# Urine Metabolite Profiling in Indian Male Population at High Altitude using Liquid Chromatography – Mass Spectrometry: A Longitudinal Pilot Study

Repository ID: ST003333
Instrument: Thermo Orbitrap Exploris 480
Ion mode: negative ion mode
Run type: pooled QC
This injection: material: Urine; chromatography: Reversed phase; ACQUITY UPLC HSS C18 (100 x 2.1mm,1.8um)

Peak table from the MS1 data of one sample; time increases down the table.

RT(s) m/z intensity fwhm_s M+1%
466 356.1524 3.3e6 5 -
466 497.2373 3.0e6 6 -
466 169.1228 2.7e6 5 -
466 470.2282 2.5e6 13 -
466 441.2840 2.5e6 20 -
466 293.1055 2.4e6 5 -
466 195.1383 2.1e6 12 -
466 393.1542 2.1e6 11 -
467 162.0224 9.7e6 6 -
467 253.1435 9.6e6 18 -
467 446.2459 3.0e6 14 -
467 340.2116 2.8e6 8 -
467 501.2330 2.4e6 13 -
468 211.0968 5.9e6 4 -
468 371.2424 5.2e6 26 -
468 327.2165 2.8e6 23 -
468 1018.5382 2.8e6 6 -
468 351.2163 2.5e6 21 36
468 259.1541 2.1e6 4 -
468 326.1962 2.0e6 8 -
468 167.1072 2.0e6 5 -
468 753.4039 1.9e6 13 -
469 183.1384 1.7e7 4 -
469 407.2787 1.6e7 3 -
469 263.0585 1.6e7 7 -
469 459.2218 1.3e7 10 26
469 395.1697 1.2e7 9 20
469 457.1886 1.0e7 5 -
469 453.2841 9.1e6 5 -
469 469.2248 7.9e6 13 -
469 380.1887 5.3e6 4 -
469 353.1592 4.0e6 8 -
469 379.2111 3.2e6 15 -
469 381.1904 3.1e6 26 -
469 411.2372 2.8e6 25 -
469 550.2435 2.3e6 10 47
469 147.0294 2.3e6 52 -
469 345.2268 2.0e6 12 -
469 431.2632 2.0e6 29 -
469 421.2579 1.9e6 19 -
